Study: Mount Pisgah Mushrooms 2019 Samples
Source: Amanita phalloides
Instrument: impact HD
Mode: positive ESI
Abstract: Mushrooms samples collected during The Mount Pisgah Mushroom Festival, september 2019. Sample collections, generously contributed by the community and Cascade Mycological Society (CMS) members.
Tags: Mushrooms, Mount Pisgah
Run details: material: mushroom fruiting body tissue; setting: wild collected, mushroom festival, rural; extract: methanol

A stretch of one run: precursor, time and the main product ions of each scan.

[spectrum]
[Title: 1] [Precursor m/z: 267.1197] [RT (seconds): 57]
74.0272;11 103.0257;9 120.0538;100 121.0568;11 136.0372;18
146.0360;7 164.0482;8 166.0638;11 167.0595;6 188.0503;6

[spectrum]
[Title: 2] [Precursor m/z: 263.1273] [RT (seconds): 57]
70.0311;14 84.0126;21 86.0651;78 103.0255;16 104.0231;13
120.0539;100 143.0612;14 146.0362;18 156.0706;13 171.0941;14

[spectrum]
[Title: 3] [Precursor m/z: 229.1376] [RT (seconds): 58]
70.0315;37 72.0476;40 86.0652;52 87.0682;3 110.0434;3
116.0430;100 117.0462;3 132.0761;4 211.0681;4 229.1373;3

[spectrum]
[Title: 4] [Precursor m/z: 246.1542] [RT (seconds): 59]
84.0497;5 84.9970;100 86.0651;16 130.0387;5 144.0776;11
157.0525;7 185.0874;48 186.0910;7 187.0751;9 246.1530;8

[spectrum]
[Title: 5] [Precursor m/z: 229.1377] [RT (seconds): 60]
70.0313;30 72.0473;41 86.0650;48 110.0437;2 112.0570;2
116.0430;100 117.0472;4 127.0099;2 132.0754;3 183.0707;2

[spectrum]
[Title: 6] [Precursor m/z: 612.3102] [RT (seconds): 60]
187.0626;13 199.1252;37 227.1214;18 298.1644;8 315.1291;17
368.1589;14 386.1705;32 594.2982;22 595.2994;9 612.3098;100

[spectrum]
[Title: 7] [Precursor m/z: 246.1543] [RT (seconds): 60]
84.0496;5 84.9968;100 86.0003;5 86.0653;23 129.0754;5
144.0782;10 185.0865;40 186.0904;5 187.0764;9 246.1539;9

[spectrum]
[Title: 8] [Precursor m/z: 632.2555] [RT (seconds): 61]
116.0429;1 136.0365;1 229.1384;1 298.0850;1 326.1567;1
604.2618;3 605.2592;1 612.3108;1 630.3440;1 632.2556;100

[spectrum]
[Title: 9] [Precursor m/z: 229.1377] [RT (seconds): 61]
70.0312;34 72.0473;45 84.0130;3 86.0653;49 110.0432;2
116.0432;100 117.0467;4 132.0764;3 156.0570;3 211.0676;4

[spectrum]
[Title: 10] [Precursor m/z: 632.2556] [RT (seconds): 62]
129.0766;1 136.0366;2 173.0701;1 203.0837;1 229.1386;1
298.0863;2 604.2660;2 605.2662;1 630.3577;1 632.2556;100

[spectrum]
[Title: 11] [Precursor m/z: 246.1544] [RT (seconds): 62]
84.0486;6 84.9971;100 86.0014;5 86.0647;21 144.0788;8
182.0432;5 185.0865;34 186.0913;5 187.0733;7 246.1553;9

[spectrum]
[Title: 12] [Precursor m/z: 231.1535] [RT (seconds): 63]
70.0313;38 72.0473;100 73.0502;4 86.0652;53 87.0679;5
110.0424;5 116.0433;85 117.0458;4 132.0765;8 186.0728;4

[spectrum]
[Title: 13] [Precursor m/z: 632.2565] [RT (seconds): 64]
129.0767;1 136.0376;2 229.1424;1 298.0860;2 415.1998;1
604.2595;3 605.2637;1 630.2996;1 630.3584;1 632.2554;100

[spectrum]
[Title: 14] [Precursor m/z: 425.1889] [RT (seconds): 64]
86.0647;20 164.0843;47 194.0987;21 196.1148;17 212.1109;32
228.0514;18 230.1217;100 341.1426;81 371.1545;24 389.1652;35

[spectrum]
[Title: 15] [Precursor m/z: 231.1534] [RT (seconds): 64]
70.0314;28 72.0474;100 73.0509;4 84.0119;3 86.0651;48
116.0430;66 117.0461;5 127.0123;3 132.0764;6 159.0580;4

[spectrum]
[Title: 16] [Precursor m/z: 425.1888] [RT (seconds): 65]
86.0649;22 164.0843;47 194.0981;20 196.1147;22 212.1101;32
228.0526;18 230.1222;100 341.1424;81 371.1544;24 389.1653;36

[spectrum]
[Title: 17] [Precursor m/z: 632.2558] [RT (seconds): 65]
116.0416;1 136.0357;1 173.0692;1 201.0677;1 298.0872;2
604.2581;3 615.2506;1 630.2951;1 630.3669;1 632.2557;100

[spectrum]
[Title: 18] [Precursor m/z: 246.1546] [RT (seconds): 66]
84.0495;9 84.9969;100 86.0655;32 120.0541;5 144.0770;9
182.0417;8 185.0871;32 186.0911;8 187.0757;8 246.1556;5

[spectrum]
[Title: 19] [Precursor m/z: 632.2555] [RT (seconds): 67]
116.0432;1 129.0757;2 136.0373;2 173.0716;1 298.0848;3
604.2641;3 630.2932;1 630.3543;1 630.3863;1 632.2561;100

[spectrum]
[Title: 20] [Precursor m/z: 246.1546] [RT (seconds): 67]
84.9970;100 86.0653;24 110.0430;5 120.0549;5 144.0779;12
182.0431;7 185.0868;22 186.0908;7 187.0755;12 246.1541;9

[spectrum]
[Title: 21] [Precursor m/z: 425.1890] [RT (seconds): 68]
164.0845;53 194.0980;17 196.1138;20 212.1096;29 230.1222;100
276.0765;16 341.1431;80 342.1472;16 371.1547;24 389.1645;42

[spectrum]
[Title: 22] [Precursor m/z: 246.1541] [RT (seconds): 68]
84.0492;7 84.9970;100 86.0003;5 86.0647;16 120.0528;7
129.0763;6 144.0765;8 185.0868;23 187.0749;8 246.1536;6

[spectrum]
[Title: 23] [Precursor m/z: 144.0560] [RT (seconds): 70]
77.0057;7 91.0237;20 115.0265;65 116.0317;17 117.0330;32
118.0344;8 127.0283;15 128.0226;10 142.0407;10 144.0560;100

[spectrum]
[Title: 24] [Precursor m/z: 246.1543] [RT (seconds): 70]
84.0481;7 84.9971;100 86.0000;4 86.0654;22 120.0543;12
144.0769;10 185.0595;4 185.0870;18 187.0769;6 246.1528;6

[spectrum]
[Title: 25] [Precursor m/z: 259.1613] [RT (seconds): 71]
84.0127;21 86.0287;20 86.0655;28 98.0307;19 125.0697;13
128.0554;20 146.0679;18 154.0992;100 200.1094;68 213.0469;10

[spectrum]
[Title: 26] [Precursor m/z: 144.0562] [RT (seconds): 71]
90.0144;13 91.0241;29 115.0257;73 116.0321;23 117.0320;62
118.0398;13 127.0276;15 128.0260;12 142.0412;18 144.0557;100

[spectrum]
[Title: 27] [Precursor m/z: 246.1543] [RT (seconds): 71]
83.0165;5 84.0496;6 84.9969;100 86.0653;21 120.0536;5
129.0762;5 144.0776;10 185.0868;21 187.0762;7 246.1548;10

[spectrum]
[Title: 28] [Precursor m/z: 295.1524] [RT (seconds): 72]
86.0651;16 91.0237;12 116.0433;10 120.0541;20 136.0373;100
141.0520;27 158.0697;10 171.0953;13 199.1245;12 234.0961;11

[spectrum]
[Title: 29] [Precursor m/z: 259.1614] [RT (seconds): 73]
84.0131;16 86.0283;19 86.0650;21 98.0302;26 125.0697;17
128.0558;20 146.0679;21 154.0994;100 200.1088;69 201.1132;8

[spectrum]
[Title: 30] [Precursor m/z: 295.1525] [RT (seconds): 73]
86.0282;21 86.0650;32 91.0236;27 116.0433;20 120.0536;38
136.0386;100 141.0523;55 158.0692;23 171.0947;26 199.1245;23

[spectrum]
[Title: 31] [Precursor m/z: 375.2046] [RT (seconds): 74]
86.0648;70 116.0434;29 136.0514;28 150.0685;64 180.0812;28
198.0937;53 199.1613;28 216.1049;100 230.1214;67 309.1685;64

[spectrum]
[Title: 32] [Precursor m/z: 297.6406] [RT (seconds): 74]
86.0284;27 86.0651;48 98.0055;15 136.0386;62 141.0524;100
171.0953;17 196.0924;22 199.1248;75 223.0661;24 240.0923;22

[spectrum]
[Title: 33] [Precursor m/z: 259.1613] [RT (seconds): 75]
86.0291;16 86.0651;10 98.0305;28 125.0697;19 128.0556;19
146.0683;21 154.0993;100 155.1032;9 200.1090;77 259.1614;7

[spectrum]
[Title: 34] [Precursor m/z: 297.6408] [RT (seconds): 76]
86.0286;29 86.0651;40 129.0401;15 136.0496;45 141.0525;100
171.0949;16 196.0923;21 199.1249;70 223.0649;23 240.0928;21

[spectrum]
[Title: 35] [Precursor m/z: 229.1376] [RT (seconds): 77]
70.0317;24 72.0484;10 84.0488;9 86.0652;48 110.0428;20
116.0431;100 144.0335;9 158.0368;14 186.0699;9 211.0680;9

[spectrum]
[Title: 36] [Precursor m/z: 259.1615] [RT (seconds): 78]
86.0290;16 98.0304;29 125.0698;21 128.0557;19 146.0683;21
154.0994;100 155.1024;10 200.1090;74 201.1121;8 259.1606;6

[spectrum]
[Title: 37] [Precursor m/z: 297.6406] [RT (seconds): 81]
86.0287;32 86.0650;25 98.0053;14 129.0405;13 136.0504;33
141.0525;100 199.1248;73 223.0656;24 240.0933;20 279.1071;9

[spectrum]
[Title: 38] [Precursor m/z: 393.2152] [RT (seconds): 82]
150.0678;36 164.0847;18 198.0934;15 212.1100;22 216.1050;40
230.1218;100 231.1253;12 307.1535;35 309.1689;54 355.1765;25

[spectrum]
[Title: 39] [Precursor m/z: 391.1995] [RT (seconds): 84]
150.0676;25 164.0848;16 198.0932;11 212.1095;19 216.1051;26
230.1220;100 231.1254;12 307.1530;37 309.1686;37 355.1768;31

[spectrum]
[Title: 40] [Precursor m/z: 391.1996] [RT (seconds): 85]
116.0430;9 150.0676;18 164.0847;15 212.1099;19 216.1052;21
230.1221;100 231.1254;12 307.1536;38 309.1691;30 355.1771;29

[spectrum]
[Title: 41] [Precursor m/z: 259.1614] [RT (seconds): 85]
86.0290;18 98.0306;29 125.0699;22 128.0556;19 146.0682;21
154.0993;100 155.1027;8 200.1089;72 201.1117;8 259.1619;7

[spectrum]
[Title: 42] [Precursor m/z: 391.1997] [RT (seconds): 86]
116.0431;10 150.0678;17 164.0848;15 212.1098;19 216.1057;17
230.1220;100 231.1256;11 307.1535;37 309.1691;22 355.1771;29

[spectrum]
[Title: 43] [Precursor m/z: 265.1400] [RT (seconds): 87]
72.0472;13 86.0651;3 103.0252;10 104.0244;5 110.0423;4
120.0538;100 121.0570;8 136.0380;3 166.0640;4 220.0719;3

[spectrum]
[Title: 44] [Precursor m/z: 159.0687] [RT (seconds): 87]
91.0237;77 92.0277;6 104.0201;2 117.0299;30 118.0376;100
119.0415;8 159.0688;62

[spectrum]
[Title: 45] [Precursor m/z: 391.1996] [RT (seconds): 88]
116.0430;10 150.0678;13 164.0848;14 212.1100;19 216.1053;15
230.1219;100 231.1251;13 307.1532;35 309.1689;19 355.1771;28

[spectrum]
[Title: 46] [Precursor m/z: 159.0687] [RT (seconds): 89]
91.0234;80 92.0265;4 104.0200;2 117.0299;25 118.0377;100
119.0416;8 159.0686;55

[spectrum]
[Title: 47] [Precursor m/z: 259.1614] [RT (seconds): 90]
86.0286;15 98.0302;34 112.0475;6 125.0699;19 128.0555;20
146.0683;20 154.0993;100 155.1028;7 200.1090;71 259.1608;6

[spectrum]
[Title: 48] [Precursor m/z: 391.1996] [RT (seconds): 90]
116.0430;9 150.0678;8 164.0846;15 212.1099;19 216.1054;11
230.1219;100 231.1254;12 307.1534;36 309.1695;14 355.1773;29

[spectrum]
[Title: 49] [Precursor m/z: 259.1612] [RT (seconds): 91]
86.0286;17 98.0302;32 125.0700;22 128.0559;20 146.0683;17
154.0994;100 155.1028;9 200.1089;71 201.1124;6 259.1615;6

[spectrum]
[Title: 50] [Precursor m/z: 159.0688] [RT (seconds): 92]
91.0236;81 92.0266;5 104.0200;3 117.0298;30 118.0379;100
119.0421;5 159.0687;59

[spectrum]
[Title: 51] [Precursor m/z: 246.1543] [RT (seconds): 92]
84.0493;5 84.9969;100 86.0009;4 86.0651;24 144.0776;10
171.0701;7 185.0866;6 187.0761;12 215.0984;4 246.1531;8

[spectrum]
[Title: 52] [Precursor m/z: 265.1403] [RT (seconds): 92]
72.0472;10 86.0656;3 103.0253;10 104.0250;3 110.0433;4
120.0536;100 121.0569;7 166.0649;4

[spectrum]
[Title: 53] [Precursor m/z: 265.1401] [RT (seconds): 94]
72.0476;12 86.0648;3 93.0397;3 103.0257;10 104.0247;4
110.0426;5 120.0537;100 121.0573;9 136.0364;3 166.0638;6

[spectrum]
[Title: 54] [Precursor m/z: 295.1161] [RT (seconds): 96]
84.0131;15 103.0258;13 120.0538;100 131.0231;15 136.0506;48
171.0950;20 186.0721;15 188.0867;56 215.0888;13 234.0959;26

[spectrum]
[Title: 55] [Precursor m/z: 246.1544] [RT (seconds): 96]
84.0495;3 84.9970;100 86.0010;4 86.0653;39 144.0767;9
171.0695;8 185.0863;5 187.0756;8 215.0995;3 246.1545;10

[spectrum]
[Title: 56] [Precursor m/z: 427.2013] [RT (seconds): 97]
120.0538;18 150.0675;52 198.0927;25 216.1051;68 230.1208;16
341.1422;28 343.1552;100 344.1576;23 373.1663;20 391.1783;27

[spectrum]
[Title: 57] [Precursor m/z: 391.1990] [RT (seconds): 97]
86.0649;8 116.0434;11 164.0855;12 212.1102;17 229.1378;7
230.1220;100 231.1253;13 248.1335;8 307.1535;38 355.1767;30

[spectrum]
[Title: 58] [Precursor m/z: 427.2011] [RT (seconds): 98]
120.0538;19 150.0677;56 182.0964;15 198.0925;26 216.1053;68
341.1427;20 343.1548;100 344.1581;23 373.1664;21 391.1785;29

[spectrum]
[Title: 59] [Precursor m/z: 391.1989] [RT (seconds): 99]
86.0649;9 116.0431;11 159.0693;8 164.0843;13 212.1108;18
230.1221;100 231.1264;14 307.1535;32 355.1768;27 373.1874;8

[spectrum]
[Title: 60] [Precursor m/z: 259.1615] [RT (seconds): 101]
86.0287;21 98.0303;26 125.0697;16 128.0558;21 140.0822;13
146.0682;20 154.0994;100 155.1026;9 200.1090;71 259.1619;6

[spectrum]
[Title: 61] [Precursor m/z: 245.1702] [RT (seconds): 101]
69.0354;6 84.0496;7 84.9968;94 86.0651;100 144.0784;8
171.0700;36 173.0487;5 185.0865;19 187.0754;9 215.1000;11

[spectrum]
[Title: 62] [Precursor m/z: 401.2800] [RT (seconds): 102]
86.0650;25 112.0590;31 157.0851;20 175.0979;18 183.1293;26
225.1539;73 271.1627;22 288.1899;55 384.2543;27 401.2795;100

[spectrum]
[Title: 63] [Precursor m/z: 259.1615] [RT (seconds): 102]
86.0286;23 98.0304;21 125.0697;13 128.0559;19 140.0821;10
146.0681;18 154.0993;100 155.1030;9 200.1090;67 201.1123;7

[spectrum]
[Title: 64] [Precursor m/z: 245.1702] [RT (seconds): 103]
69.0364;9 84.0485;9 84.9967;32 86.0651;100 91.0236;10
171.0701;100 172.0746;13 173.0502;9 185.0864;49 215.0997;41

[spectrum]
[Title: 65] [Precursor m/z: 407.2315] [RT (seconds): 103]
86.0650;16 164.0846;48 194.0981;17 196.1132;24 212.1099;37
230.1218;100 323.1853;85 324.1882;19 353.1967;15 371.2085;29

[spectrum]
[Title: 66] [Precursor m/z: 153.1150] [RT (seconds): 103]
91.0236;3 95.0303;27 96.0331;4 109.0480;10 110.0557;100
111.0595;7 123.0644;3 153.1154;36

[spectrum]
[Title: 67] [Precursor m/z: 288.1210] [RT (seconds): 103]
86.0653;19 91.0233;16 110.0431;100 124.0492;13 128.0559;9
143.0925;13 147.0231;20 170.0701;30 172.0573;24 232.0832;18

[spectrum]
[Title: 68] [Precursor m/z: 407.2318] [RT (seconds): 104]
86.0648;13 164.0849;51 194.0979;14 196.1141;25 212.1100;37
230.1220;100 323.1859;89 324.1896;16 353.1974;18 371.2090;33

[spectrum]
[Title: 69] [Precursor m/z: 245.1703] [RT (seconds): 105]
69.0366;6 84.0123;6 86.0651;100 87.0693;5 91.0234;8
171.0699;55 173.0501;15 185.0873;29 215.0995;13 243.0973;6

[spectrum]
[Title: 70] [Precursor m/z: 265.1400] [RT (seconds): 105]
72.0472;36 86.0647;10 103.0260;9 104.0240;23 116.0438;13
120.0539;100 121.0572;9 166.0640;16 195.0726;9 220.0696;17

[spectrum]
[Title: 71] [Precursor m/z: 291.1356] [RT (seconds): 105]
86.0289;21 120.0544;13 124.0493;61 128.0557;60 136.0505;16
147.0236;83 172.0574;100 188.0871;76 232.0834;94 234.0959;36

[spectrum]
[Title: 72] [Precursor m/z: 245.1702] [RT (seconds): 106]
69.0363;7 84.0127;4 86.0651;100 87.0682;6 120.0537;4
132.0753;5 171.0711;8 173.0500;12 185.0871;11 215.1008;4

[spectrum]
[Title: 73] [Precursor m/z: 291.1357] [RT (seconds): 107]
86.0283;23 120.0540;14 124.0492;57 128.0557;54 136.0507;19
147.0233;78 172.0576;96 188.0868;98 232.0834;100 234.0954;54

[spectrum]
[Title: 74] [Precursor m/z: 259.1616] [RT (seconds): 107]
86.0288;16 98.0304;28 125.0698;18 128.0558;18 140.0821;17
146.0684;19 154.0993;100 155.1026;9 200.1089;75 201.1127;8

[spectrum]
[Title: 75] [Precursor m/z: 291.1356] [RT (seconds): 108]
120.0537;15 124.0495;16 128.0559;36 136.0504;32 146.0687;18
147.0240;29 172.0576;31 188.0867;100 232.0832;26 234.0962;54

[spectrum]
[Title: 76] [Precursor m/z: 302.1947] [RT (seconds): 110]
70.0318;17 72.0474;36 86.0651;100 116.0428;46 143.0935;62
146.0373;18 157.1101;58 167.0597;34 184.0879;24 188.0504;47

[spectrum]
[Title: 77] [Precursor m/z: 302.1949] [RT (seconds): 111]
72.0472;46 86.0653;100 96.0392;17 116.0434;45 143.0936;97
146.0357;17 157.1103;69 167.0592;53 184.0876;34 188.0506;52

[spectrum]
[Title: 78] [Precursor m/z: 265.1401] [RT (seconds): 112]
70.0314;4 72.0472;46 84.9970;3 91.0237;3 103.0255;9
107.0210;3 116.0431;7 120.0537;100 121.0570;7 166.0647;14

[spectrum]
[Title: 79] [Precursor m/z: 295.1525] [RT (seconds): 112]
91.0238;15 119.0216;20 120.0536;13 136.0503;100 156.0698;8
159.0942;8 171.0947;24 188.0869;18 215.0879;13 234.0950;8

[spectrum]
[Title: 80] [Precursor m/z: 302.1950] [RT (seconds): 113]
72.0471;45 86.0646;100 116.0430;39 125.0440;16 143.0934;85
146.0354;19 157.1106;49 167.0594;49 184.0870;31 188.0502;32

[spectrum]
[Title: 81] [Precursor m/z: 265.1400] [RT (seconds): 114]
70.0311;3 72.0473;54 84.9970;5 91.0238;3 103.0253;8
116.0436;6 120.0537;100 121.0564;9 166.0636;15 204.0831;3

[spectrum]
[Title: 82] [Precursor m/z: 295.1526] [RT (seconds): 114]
91.0235;14 119.0218;19 120.0539;13 136.0505;100 156.0701;10
159.0938;13 171.0952;29 188.0868;20 215.0888;14 243.0853;8

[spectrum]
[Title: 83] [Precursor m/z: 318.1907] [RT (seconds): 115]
72.0473;21 86.0650;68 114.0629;18 116.0429;10 128.0803;12
159.0900;100 171.1274;13 173.1072;81 202.0670;16 316.1206;77

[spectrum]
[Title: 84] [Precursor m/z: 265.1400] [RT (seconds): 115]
72.0472;45 84.0131;3 84.9970;6 91.0232;4 103.0245;7
116.0429;8 120.0538;100 121.0569;9 166.0634;14 204.0825;4

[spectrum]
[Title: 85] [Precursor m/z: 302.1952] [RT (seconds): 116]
72.0475;51 86.0651;73 96.0384;24 116.0428;24 125.0446;17
143.0934;100 157.1105;51 167.0591;67 184.0877;44 188.0506;33

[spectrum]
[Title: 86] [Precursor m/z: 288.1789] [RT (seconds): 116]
72.0475;41 86.0651;70 110.0433;8 116.0440;15 127.0057;9
129.0764;100 132.0755;8 143.0935;57 169.0437;9 175.0982;8

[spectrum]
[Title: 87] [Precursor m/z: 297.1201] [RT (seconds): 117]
120.0535;23 136.0505;65 143.0610;23 156.0703;27 159.0941;40
171.0951;100 215.0886;50 217.1042;18 243.0857;32 261.0970;30

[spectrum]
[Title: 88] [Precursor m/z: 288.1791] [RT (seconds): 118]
70.0317;6 72.0475;26 86.0654;46 116.0436;13 129.0762;100
132.0766;8 143.0933;40 144.1002;5 154.1000;6 184.0692;7

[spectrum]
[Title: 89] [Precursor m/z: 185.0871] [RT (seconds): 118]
91.0238;5 103.0250;5 117.0297;3 118.0380;16 130.0390;2
143.0471;1 144.0451;5 157.0531;36 158.0566;4 185.0869;100

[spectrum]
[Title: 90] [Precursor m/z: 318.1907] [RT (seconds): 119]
72.0473;13 86.0651;55 114.0640;15 128.0799;7 134.0345;9
159.0897;97 173.1074;39 174.0320;10 202.0669;33 316.1215;100

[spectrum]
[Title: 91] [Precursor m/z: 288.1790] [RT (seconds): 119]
70.0316;9 72.0468;34 86.0652;42 110.0422;5 116.0427;17
129.0289;5 129.0763;100 132.0757;8 143.0940;18 154.0998;6

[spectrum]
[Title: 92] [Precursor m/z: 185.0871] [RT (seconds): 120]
91.0238;7 103.0258;8 117.0303;4 118.0380;17 130.0394;3
137.0819;3 144.0434;3 157.0531;36 158.0571;4 185.0867;100

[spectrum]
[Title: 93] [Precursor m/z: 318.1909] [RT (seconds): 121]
72.0473;11 86.0652;35 114.0637;18 134.0343;10 159.0900;100
160.0921;10 173.1065;15 174.0341;8 202.0677;23 316.1217;86

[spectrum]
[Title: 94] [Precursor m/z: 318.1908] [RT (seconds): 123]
72.0475;11 86.0651;32 110.0429;6 114.0633;13 129.0764;7
159.0896;100 160.0921;6 173.1068;15 202.0670;8 316.1216;59

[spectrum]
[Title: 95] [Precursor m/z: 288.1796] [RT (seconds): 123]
70.0310;10 72.0475;25 86.0647;46 110.0422;11 116.0439;17
125.0551;10 129.0290;10 129.0762;100 143.0936;34 175.0967;12

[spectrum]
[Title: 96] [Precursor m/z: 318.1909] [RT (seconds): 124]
72.0476;16 86.0649;25 87.0242;6 114.0633;16 129.0759;9
143.0941;8 159.0899;100 160.0931;7 173.1074;16 316.1218;37

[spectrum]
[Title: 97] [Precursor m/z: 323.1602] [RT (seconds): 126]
86.0287;25 119.0224;18 128.0558;58 136.0504;24 137.0346;100
147.0202;21 179.0488;42 204.0829;94 264.1083;98 265.1121;13

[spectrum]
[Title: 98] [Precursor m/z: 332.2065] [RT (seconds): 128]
86.0649;21 101.0417;15 116.0431;14 120.0536;43 121.0572;13
128.0805;20 129.0765;15 154.0994;16 173.1067;100 290.1527;11

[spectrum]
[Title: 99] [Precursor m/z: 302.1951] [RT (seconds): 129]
72.0477;53 86.0651;34 129.0758;10 132.0545;10 143.0934;100
144.0563;9 157.1104;15 159.0687;23 171.0914;10 188.0506;21

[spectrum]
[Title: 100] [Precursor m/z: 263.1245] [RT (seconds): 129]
70.0313;8 86.0647;4 103.0250;11 110.0428;3 112.0583;2
116.0431;27 120.0538;100 121.0577;8 129.0766;3 158.0735;3

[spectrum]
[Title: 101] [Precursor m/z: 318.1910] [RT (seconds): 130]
72.0473;12 86.0648;14 87.0235;3 110.0425;5 114.0635;15
129.0762;3 159.0900;100 160.0926;6 173.1070;8 187.0873;4

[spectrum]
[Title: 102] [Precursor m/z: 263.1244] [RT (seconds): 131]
70.0315;7 103.0252;12 110.0429;4 116.0428;24 120.0537;100
121.0571;8

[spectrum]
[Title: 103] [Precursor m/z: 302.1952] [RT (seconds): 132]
72.0475;52 86.0652;26 132.0553;7 132.0763;12 143.0934;100
144.0959;7 157.1102;10 159.0690;12 171.0907;8 188.0504;13

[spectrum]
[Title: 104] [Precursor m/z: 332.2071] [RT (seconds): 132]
72.0475;7 74.0268;5 86.0651;8 101.0418;12 128.0808;17
129.0771;10 173.1071;100 174.1103;7 187.1239;8 288.1371;7

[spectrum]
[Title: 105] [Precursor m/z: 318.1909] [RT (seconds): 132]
72.0472;17 84.0496;7 86.0651;32 110.0434;11 114.0640;16
120.0536;7 129.0767;13 159.0899;100 160.0931;7 173.1071;22

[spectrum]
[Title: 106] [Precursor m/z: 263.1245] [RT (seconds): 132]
70.0316;8 86.0652;3 103.0253;12 110.0429;3 116.0433;27
120.0538;100 121.0575;7

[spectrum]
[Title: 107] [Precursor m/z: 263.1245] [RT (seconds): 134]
70.0315;6 84.0493;2 86.0655;2 103.0254;13 110.0427;3
116.0432;27 120.0538;100 121.0572;8 129.0760;2

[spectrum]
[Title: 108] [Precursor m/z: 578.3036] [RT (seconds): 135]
125.0558;42 199.1252;32 227.1219;16 352.1635;9 355.1881;10
398.2327;10 426.2279;8 550.3080;38 551.3107;12 578.3030;100

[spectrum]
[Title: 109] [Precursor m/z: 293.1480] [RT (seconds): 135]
103.0253;11 120.0539;17 128.0557;18 131.0236;14 146.0362;7
146.0682;18 170.0748;10 188.0869;100 189.0901;10 234.0959;51

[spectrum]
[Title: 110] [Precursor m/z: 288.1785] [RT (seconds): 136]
70.0315;13 72.0473;38 84.0487;19 86.0655;47 110.0434;23
125.0555;42 129.0763;100 132.0770;17 143.0942;24 182.0966;14

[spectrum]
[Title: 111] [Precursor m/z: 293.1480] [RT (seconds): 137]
103.0252;12 120.0539;19 128.0557;18 131.0235;14 146.0363;7
146.0682;16 170.0750;10 188.0869;100 189.0906;10 234.0958;49

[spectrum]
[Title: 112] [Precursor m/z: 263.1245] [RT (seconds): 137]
70.0316;7 84.0490;3 86.0646;3 103.0253;12 107.0201;4
116.0433;22 120.0539;100 121.0572;9 129.0756;2 220.1158;2

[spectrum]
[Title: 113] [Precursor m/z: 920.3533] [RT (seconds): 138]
241.1032;12 259.1143;86 260.1178;13 374.1466;19 461.1974;10
644.2179;14 902.3430;46 903.3422;23 904.3409;9 920.3515;100

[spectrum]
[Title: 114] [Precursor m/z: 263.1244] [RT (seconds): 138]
70.0316;7 86.0651;4 103.0254;11 107.0200;2 110.0433;3
116.0431;25 120.0539;100 121.0572;9 129.0759;3 220.1160;2

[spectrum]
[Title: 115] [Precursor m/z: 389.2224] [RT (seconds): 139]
86.0651;52 128.0809;17 129.0758;16 136.0503;27 164.0847;51
194.0979;18 196.1139;18 212.1102;47 230.1222;100 323.1854;46

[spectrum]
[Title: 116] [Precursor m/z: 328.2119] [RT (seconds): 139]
70.0317;40 86.0653;100 116.0431;74 128.0557;61 136.0508;64
154.0991;65 185.1444;54 215.1214;41 229.1380;31 271.1511;32

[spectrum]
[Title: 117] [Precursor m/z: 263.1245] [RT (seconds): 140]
70.0315;7 84.0497;5 86.0649;5 103.0253;11 110.0438;4
116.0433;27 120.0540;100 121.0578;7 129.0770;3

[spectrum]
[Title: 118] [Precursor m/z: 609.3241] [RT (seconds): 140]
84.0492;8 129.0764;100 130.0791;8 200.1207;35 311.1603;9
329.1724;17 410.2339;12 428.2449;37 429.2480;9 609.3240;18
